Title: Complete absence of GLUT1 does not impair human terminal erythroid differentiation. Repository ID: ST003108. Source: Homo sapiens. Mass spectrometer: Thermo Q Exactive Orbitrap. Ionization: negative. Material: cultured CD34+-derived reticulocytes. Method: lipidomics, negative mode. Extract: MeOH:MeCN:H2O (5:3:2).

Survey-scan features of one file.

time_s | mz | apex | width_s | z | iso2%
194 | 168.9884 | 3.7e4 | 38 | - | -
194 | 1206.7559 | 3.5e4 | 5 | - | -
194 | 171.1129 | 2.8e4 | 57 | - | -
195 | 773.5827 | 1.6e5 | 3 | 1 | -
195 | 799.5481 | 1.0e5 | 7 | - | -
195 | 614.3586 | 1.0e5 | 23 | - | -
195 | 953.4859 | 6.1e4 | 4 | 1 | -
195 | 921.5217 | 4.8e4 | 3 | - | -
195 | 722.4810 | 4.5e4 | 4 | - | -
195 | 142.0191 | 3.2e4 | 20 | - | -
195 | 920.5652 | 1.5e5 | 3 | 1 | -
195 | 686.4766 | 1.1e5 | 5 | - | -
195 | 791.5175 | 8.3e4 | 5 | 1 | -
195 | 793.5581 | 4.4e4 | 6 | - | -
195 | 219.9770 | 4.3e4 | 9 | - | -
196 | 850.5629 | 1.3e5 | 6 | 1 | -
196 | 800.5493 | 1.1e5 | 6 | - | -
196 | 896.5638 | 1.0e5 | 3 | - | -
196 | 794.5704 | 6.6e4 | 8 | - | -
196 | 952.4819 | 5.1e4 | 6 | - | -
196 | 271.9405 | 3.7e4 | 3 | - | -
196 | 811.9608 | 3.2e4 | 4 | - | -
196 | 236.9918 | 3.1e4 | 2 | - | -
196 | 453.3949 | 1.6e5 | 6 | - | -
196 | 913.5801 | 1.3e5 | 6 | - | -
196 | 939.5479 | 1.2e5 | 4 | - | -
196 | 579.5357 | 7.6e4 | 9 | 1 | -
196 | 157.0972 | 5.4e4 | 39 | - | -
196 | 228.1601 | 5.3e4 | 73 | - | -
196 | 876.5827 | 5.0e4 | 5 | - | -
196 | 510.3644 | 3.6e4 | 10 | - | -
198 | 946.5790 | 1.5e5 | 5 | 1 | -
198 | 776.5468 | 1.1e5 | 5 | 1 | -
199 | 550.5285 | 1.2e5 | 4 | - | -
199 | 208.9498 | 1.0e5 | 61 | - | -
199 | 312.0055 | 9.2e4 | 9 | - | -
199 | 723.4952 | 8.7e4 | 8 | - | -
199 | 465.4308 | 7.6e4 | 7 | - | -
199 | 165.0182 | 6.5e4 | 12 | - | -
199 | 257.1029 | 5.6e4 | 14 | - | -
199 | 345.1556 | 4.6e4 | 17 | - | -
199 | 195.1131 | 4.6e4 | 15 | - | -
199 | 221.0814 | 4.2e4 | 12 | - | -
199 | 299.1500 | 3.6e4 | 11 | - | -
200 | 365.2183 | 1.7e5 | 14 | - | -
200 | 365.1640 | 1.3e5 | 14 | - | -
200 | 467.4102 | 1.1e5 | 5 | - | -
200 | 215.0921 | 8.5e4 | 101 | - | -
200 | 966.1973 | 6.8e4 | 20 | - | -
200 | 671.4658 | 6.7e4 | 5 | - | -
200 | 425.1848 | 6.5e4 | 12 | - | -
200 | 423.3842 | 6.3e4 | 6 | - | -
200 | 329.1606 | 5.6e4 | 19 | - | -
200 | 176.9594 | 5.4e4 | 17 | - | -
200 | 271.1189 | 5.2e4 | 94 | - | -
200 | 243.1599 | 5.1e4 | 22 | - | -
200 | 875.1456 | 4.1e4 | 13 | - | -
200 | 431.2284 | 3.8e4 | 6 | - | -
200 | 153.0657 | 3.1e4 | 7 | - | -
201 | 409.4049 | 1.3e5 | 4 | - | -
201 | 303.2329 | 1.1e5 | 9 | - | -
201 | 1020.5524 | 9.2e4 | 4 | - | -
201 | 166.0393 | 7.0e4 | 11 | - | -
201 | 605.4460 | 6.8e4 | 9 | - | -
201 | 315.0752 | 6.8e4 | 12 | - | -
201 | 743.1401 | 6.6e4 | 21 | - | -
201 | 625.3987 | 5.7e4 | 7 | - | -
201 | 744.1407 | 5.6e4 | 17 | - | -
201 | 241.1441 | 4.5e4 | 9 | - | -
201 | 223.1447 | 4.3e4 | 51 | - | -
201 | 461.3489 | 4.2e4 | 16 | - | -
201 | 495.4418 | 4.1e4 | 9 | - | -
201 | 313.2385 | 3.5e4 | 15 | - | -
203 | 230.1395 | 1.5e5 | 130 | - | -
203 | 880.6060 | 1.4e5 | 3 | - | -
203 | 879.5878 | 1.3e5 | 4 | - | -
203 | 621.5819 | 1.1e5 | 4 | - | -
203 | 449.2940 | 9.9e4 | 13 | - | -
203 | 273.1345 | 7.0e4 | 20 | - | -
203 | 171.0652 | 4.9e4 | 11 | - | -
203 | 155.0702 | 4.0e4 | 15 | - | -
203 | 677.4488 | 3.7e4 | 7 | - | -
203 | 423.4205 | 1.2e5 | 5 | - | -
203 | 481.4262 | 9.3e4 | 6 | - | -
203 | 1027.1633 | 7.1e4 | 14 | - | -
203 | 520.3917 | 6.6e4 | 19 | - | -
203 | 307.1941 | 4.6e4 | 20 | - | -
203 | 199.0970 | 4.6e4 | 94 | - | -
203 | 242.1759 | 4.5e4 | 19 | - | -
203 | 357.1919 | 4.1e4 | 10 | - | -
203 | 226.1444 | 3.8e4 | 6 | - | -
203 | 315.1450 | 3.8e4 | 23 | - | -
203 | 853.5311 | 3.7e4 | 5 | - | -
204 | 592.5753 | 1.3e5 | 4 | - | -
204 | 918.5527 | 1.2e5 | 3 | - | -
204 | 475.3824 | 9.5e4 | 12 | - | -
204 | 903.5673 | 9.2e4 | 7 | - | -
204 | 245.1027 | 6.6e4 | 15 | - | -
204 | 1029.5745 | 6.1e4 | 5 | - | -
204 | 243.1237 | 5.0e4 | 10 | - | -
204 | 373.1865 | 4.8e4 | 13 | - | -
204 | 259.1186 | 4.3e4 | 19 | - | -
204 | 401.2178 | 3.7e4 | 8 | - | -
205 | 953.5814 | 6.1e4 | 5 | - | -
205 | 1045.5695 | 5.4e4 | 4 | - | -
205 | 168.9882 | 5.1e4 | 5 | - | -
205 | 182.0815 | 4.4e4 | 24 | - | -
205 | 1044.5685 | 4.3e4 | 4 | - | -
205 | 299.1502 | 4.0e4 | 79 | - | -
205 | 216.1238 | 3.9e4 | 26 | - | -
205 | 937.5898 | 3.8e4 | 6 | - | -
206 | 904.6436 | 1.2e5 | 5 | 1 | -
206 | 897.5982 | 1.1e5 | 4 | - | -
206 | 943.5001 | 1.0e5 | 3 | - | -
206 | 833.5088 | 8.6e4 | 3 | - | -
206 | 170.1177 | 8.3e4 | 75 | - | -
206 | 967.1958 | 6.5e4 | 23 | - | -
206 | 143.0452 | 5.2e4 | 35 | - | -
206 | 149.0710 | 5.2e4 | 52 | - | -
206 | 703.5974 | 5.0e4 | 10 | - | -
207 | 824.4987 | 9.8e4 | 3 | - | -
207 | 835.5810 | 9.0e4 | 3 | 1 | -
207 | 960.6336 | 5.0e4 | 4 | - | -
207 | 855.5493 | 4.1e4 | 4 | - | -
207 | 142.0191 | 3.4e4 | 18 | - | -
208 | 886.6154 | 1.6e5 | 2 | 1 | -
208 | 952.6246 | 9.4e4 | 4 | - | -
208 | 730.5767 | 9.2e4 | 2 | - | -
208 | 663.6300 | 7.6e4 | 3 | - | -
208 | 299.0440 | 3.0e4 | 4 | - | -
208 | 519.3904 | 1.2e5 | 21 | - | -
208 | 866.6281 | 1.0e5 | 5 | - | -
208 | 695.5475 | 6.1e4 | 4 | - | -
208 | 963.6508 | 4.5e4 | 3 | - | -
209 | 912.6321 | 1.0e5 | 2 | - | -
209 | 536.3808 | 1.0e5 | 24 | - | -
209 | 1190.2822 | 1.0e5 | 2 | - | -
209 | 451.4521 | 8.6e4 | 5 | 1 | -
209 | 850.4697 | 7.5e4 | 3 | - | -
209 | 939.6041 | 4.8e4 | 2 | - | -
209 | 892.5567 | 3.8e4 | 3 | - | -
209 | 241.1444 | 3.7e4 | 9 | - | -
209 | 512.3614 | 2.6e4 | 2 | - | -
209 | 899.6143 | 1.5e5 | 3 | 1 | -
209 | 824.5796 | 1.3e5 | 3 | - | -
209 | 858.5636 | 1.2e5 | 3 | 1 | -
209 | 861.5392 | 9.5e4 | 4 | 1 | -
209 | 922.6533 | 8.2e4 | 4 | 1 | -
209 | 927.5080 | 7.1e4 | 3 | - | -
209 | 929.6303 | 6.2e4 | 2 | - | -
209 | 809.5099 | 5.6e4 | 3 | - | -
209 | 674.1843 | 3.9e4 | 27 | - | -
209 | 337.2366 | 2.6e4 | 20 | - | -
210 | 764.5599 | 1.7e5 | 3 | 1 | -
210 | 633.6196 | 1.2e5 | 3 | 1 | -
210 | 909.6340 | 7.0e4 | 3 | - | -
210 | 709.5624 | 3.5e4 | 3 | - | -
210 | 795.6355 | 1.4e5 | 3 | 1 | -
210 | 951.6802 | 1.2e5 | 3 | 1 | -
210 | 465.4678 | 6.6e4 | 5 | - | -
210 | 954.6520 | 3.5e4 | 2 | - | -
210 | 927.6385 | 2.7e4 | 3 | - | -
211 | 700.5894 | 2.8e4 | 2 | - | -
212 | 898.6625 | 1.2e5 | 2 | 1 | -
212 | 844.5568 | 8.0e4 | 18 | - | -
212 | 932.6763 | 5.5e4 | 3 | 1 | -
212 | 236.9919 | 4.7e4 | 15 | - | -
212 | 148.0758 | 2.4e4 | 15 | - | -
212 | 737.5950 | 4.1e4 | 2 | - | -
212 | 317.9767 | 3.4e4 | 16 | - | -
212 | 860.6171 | 2.8e4 | 4 | - | -
212 | 922.5802 | 2.4e4 | 4 | - | -
212 | 759.5677 | 2.3e4 | 6 | - | -
213 | 885.6341 | 1.1e5 | 4 | 1 | -
213 | 863.5546 | 8.7e4 | 3 | - | -
213 | 860.5785 | 5.4e4 | 5 | - | -
213 | 833.6470 | 4.4e4 | 2 | - | -
213 | 924.6710 | 4.1e4 | 3 | 1 | -
213 | 285.2710 | 2.5e4 | 73 | - | -
213 | 835.6185 | 2.5e4 | 2 | - | -
213 | 283.0289 | 2.2e4 | 6 | - | -
213 | 152.0707 | 2.3e4 | 44 | - | -
213 | 911.6503 | 7.7e4 | 3 | 1 | -
213 | 728.5605 | 6.2e4 | 2 | - | -
213 | 705.6775 | 4.8e4 | 3 | - | -
213 | 724.5255 | 3.1e4 | 3 | - | -
213 | 857.6790 | 2.8e4 | 3 | - | -
213 | 359.1718 | 1.9e4 | 5 | - | -
214 | 847.6496 | 1.4e5 | 3 | 1 | 45
214 | 794.5481 | 8.3e4 | 18 | - | -
214 | 845.6739 | 4.8e4 | 3 | - | -
214 | 244.8969 | 4.6e4 | 17 | - | -
214 | 238.9481 | 4.4e4 | 23 | - | -
214 | 271.9408 | 4.2e4 | 19 | - | -
214 | 953.6967 | 3.4e4 | 2 | - | -
214 | 171.8845 | 2.9e4 | 25 | - | -
214 | 353.3428 | 1.7e4 | 9 | - | -
214 | 934.6921 | 1.1e5 | 2 | 1 | -
214 | 703.6083 | 9.3e4 | 2 | - | -
214 | 678.5597 | 7.9e4 | 3 | 1 | 34
